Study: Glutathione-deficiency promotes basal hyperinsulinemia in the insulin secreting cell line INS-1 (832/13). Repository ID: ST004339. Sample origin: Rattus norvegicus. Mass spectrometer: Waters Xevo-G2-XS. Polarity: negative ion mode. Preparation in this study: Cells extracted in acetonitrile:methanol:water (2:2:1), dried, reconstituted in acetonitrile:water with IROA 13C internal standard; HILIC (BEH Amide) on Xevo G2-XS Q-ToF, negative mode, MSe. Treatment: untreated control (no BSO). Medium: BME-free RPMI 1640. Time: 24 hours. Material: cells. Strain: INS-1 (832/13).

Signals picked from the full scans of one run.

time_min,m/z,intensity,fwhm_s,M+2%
7.38,404.129,1.3e4,2,-
7.38,502.096,6.6e3,2,-
7.38,339.199,5.8e3,11,-
7.38,857.755,5.8e3,3,-
7.38,356.989,3.2e4,3,7
7.38,877.325,2.2e4,2,12
7.38,536.111,1.9e4,2,-
7.38,383.075,1.5e4,3,-
7.39,519.051,1.4e4,3,-
7.39,260.026,1.2e4,4,-
7.39,380.943,6.2e3,2,-
7.39,548.084,4.3e4,2,-
7.39,712.756,1.2e4,2,-
7.39,188.055,8.0e3,3,-
7.39,336.998,6.3e3,4,-
7.40,322.993,3.1e4,2,-
7.40,545.979,2.5e4,2,-
7.40,712.762,1.5e4,2,-
7.40,405.076,1.0e4,2,-
7.40,875.033,1.0e4,2,-
7.40,272.958,5.9e3,2,-
7.40,565.952,5.9e3,2,-
7.41,243.019,5.5e4,2,-
7.41,448.004,4.4e4,3,3
7.41,853.053,3.1e4,2,-
7.41,467.977,1.9e4,2,-
7.41,134.046,1.2e4,3,-
7.41,442.014,1.1e4,2,-
7.41,485.988,1.1e4,3,-
7.41,505.988,9.0e3,3,-
7.41,430.035,6.1e3,3,-
7.41,503.999,3.9e4,3,-
7.41,1023.494,7.6e3,3,-
7.42,427.401,6.7e4,3,-
7.42,390.114,3.5e4,2,-
7.42,427.611,2.5e4,2,-
7.42,372.104,1.7e4,3,-
7.42,328.045,1.1e4,3,-
7.42,428.621,6.1e3,2,-
7.42,631.067,9.6e3,3,-
7.42,431.258,8.3e3,2,-
7.42,263.159,8.2e3,4,-
7.42,576.194,6.2e3,3,-
7.42,454.113,5.8e3,2,-
7.43,187.107,2.7e4,4,-
7.43,262.058,1.7e4,3,-
7.43,244.045,1.6e4,2,-
7.43,378.096,1.6e4,4,-
7.43,629.137,1.4e4,2,-
7.43,263.163,8.0e3,4,-
7.44,146.044,1.8e4,4,-
7.44,440.138,1.7e4,3,9
7.44,467.091,1.7e4,2,-
7.44,262.054,1.6e4,3,-
7.44,351.105,1.3e4,4,8
7.44,128.034,1.0e4,7,-
7.44,975.223,9.2e3,3,-
7.44,543.205,6.5e3,3,-
7.44,788.865,6.3e3,2,-
7.44,397.099,6.1e3,2,-
7.44,96.968,5.3e4,7,-
7.44,408.122,4.9e4,4,5
7.44,346.056,3.1e4,3,-
7.44,396.054,2.6e4,3,-
7.44,537.181,1.2e4,2,11
7.44,405.129,9.5e3,5,-
7.44,433.200,6.7e3,3,-
7.44,1158.291,6.2e3,3,-
7.45,307.149,7.1e4,4,-
7.45,477.189,5.9e4,3,-
7.45,228.063,3.7e4,5,4
7.45,276.072,1.7e4,3,-
7.45,476.191,1.1e4,3,-
7.45,406.179,5.8e3,3,-
7.45,280.036,9.1e4,3,-
7.45,628.156,2.9e4,3,-
7.45,829.233,1.7e4,3,8
7.45,561.106,1.7e4,3,-
7.45,1012.303,1.6e4,3,9
7.45,463.170,1.3e4,3,-
7.45,1195.368,1.2e4,3,12
7.45,811.222,9.8e3,3,-
7.45,646.166,9.3e3,4,-
7.45,376.099,8.2e3,4,-
7.45,445.089,6.9e3,3,-
7.45,994.293,5.8e3,3,-
7.46,182.058,4.5e4,5,-
7.46,174.040,2.8e4,5,-
7.46,132.029,2.4e4,8,-
7.46,122.983,2.3e4,4,-
7.46,290.087,1.3e4,4,-
7.46,168.278,1.2e4,3,-
7.46,204.049,1.0e4,6,-
7.46,306.078,8.6e3,5,-
7.46,186.039,8.6e3,6,-
7.46,308.097,5.9e4,4,4
7.46,315.097,2.9e4,3,-
7.46,237.090,2.6e4,6,-
7.46,565.139,8.2e3,3,-
7.46,133.012,8.0e3,8,-
7.46,274.072,7.6e3,3,-
7.46,314.103,7.2e3,4,-
7.47,316.084,4.0e4,5,9
7.47,288.087,1.7e4,3,-
7.47,867.883,7.7e3,3,-
7.47,301.072,7.0e3,7,-
7.47,286.058,6.3e3,6,-
7.47,362.047,6.0e3,3,-
7.48,366.026,8.7e3,3,-
7.48,438.133,7.2e3,3,-
7.48,184.985,3.7e4,3,-
7.49,275.086,4.8e4,2,-
7.49,166.974,3.4e4,3,-
7.49,148.964,3.1e4,3,-
7.50,226.942,1.8e4,3,-
7.50,1005.164,1.5e4,3,-
7.50,244.951,1.1e4,3,-
7.50,205.034,1.1e4,5,-
7.50,276.072,9.6e3,3,-
7.50,809.727,5.8e3,3,-
7.50,156.935,9.3e3,3,-
7.50,304.114,6.2e3,3,-
7.51,725.175,3.4e4,3,15
7.51,563.119,6.3e3,9,-
7.51,210.989,1.5e4,3,-
7.51,145.097,1.1e4,8,-
7.52,453.074,4.9e4,3,9
7.52,338.135,9.3e3,2,-
7.52,232.953,6.9e3,3,-
7.52,217.119,6.9e3,3,-
7.52,154.974,3.1e4,3,-
7.52,214.940,9.0e3,3,-
7.53,1179.578,4.9e4,2,-
7.53,786.049,1.4e4,2,-
7.53,136.963,9.9e3,7,-
7.53,214.943,8.6e3,3,-
7.53,482.100,4.3e4,2,11
7.54,606.074,2.7e4,3,-
7.54,429.126,2.2e4,2,-
7.54,609.080,1.2e4,3,-
7.54,203.103,1.0e4,8,-
7.54,236.901,9.8e3,3,-
7.54,362.117,6.8e3,3,-
7.55,380.677,4.1e4,3,-
7.55,421.146,4.1e4,2,-
7.55,407.130,2.7e4,2,9
7.55,244.045,1.5e4,2,-
7.55,320.656,1.1e4,3,-
7.55,642.321,1.1e4,3,-
7.55,850.072,8.7e3,2,-
7.55,438.020,8.6e3,2,-
7.55,117.017,6.9e3,3,-
7.55,362.122,6.2e3,3,-
7.55,262.071,3.4e4,2,-
7.55,243.061,2.1e4,2,-
7.55,405.114,1.4e4,2,-
7.55,601.292,1.1e4,3,-
7.55,423.125,7.4e3,2,-
7.55,540.053,6.4e3,6,-
7.56,302.064,6.9e4,4,-
7.56,424.138,1.2e4,4,-
7.56,751.330,1.3e4,4,-
7.57,173.007,8.6e4,8,-
7.57,129.018,1.4e4,12,-
7.58,191.270,4.5e4,11,-
7.58,193.023,1.8e4,12,-
7.58,112.011,1.1e4,12,-
7.60,286.068,4.4e4,3,-
7.60,304.078,4.2e4,3,-
7.60,406.992,2.8e4,3,-
7.60,338.065,2.1e4,3,6
7.60,229.044,1.1e4,4,-
7.60,337.038,9.3e3,4,-
7.60,247.055,6.8e3,4,-
7.60,295.991,6.2e3,5,-
7.61,294.993,2.6e4,11,-
7.61,296.983,1.6e4,7,-
7.61,248.970,9.4e3,13,-
7.61,318.093,6.8e3,6,-
7.61,435.052,5.8e3,10,-
7.61,130.997,5.8e3,10,-
7.61,87.007,6.3e3,12,-
7.62,581.133,2.0e4,3,12
7.63,665.294,1.0e4,3,-
7.63,255.232,7.2e3,21,-
7.64,196.975,8.6e4,2,5
7.64,308.978,1.1e4,4,-
7.64,152.985,1.6e4,2,-
7.64,441.032,1.1e4,4,-
7.65,403.362,3.6e4,3,-
7.65,384.985,3.6e4,3,-
7.65,511.072,3.2e4,3,-
7.65,218.945,1.3e4,4,-
7.65,480.972,1.3e4,3,-
7.65,586.101,1.0e4,6,17
7.65,424.976,9.6e3,2,-
7.65,404.309,8.5e3,2,-
7.65,518.982,9.8e3,4,-
7.66,248.973,9.6e3,6,-
7.66,323.029,5.7e3,8,-
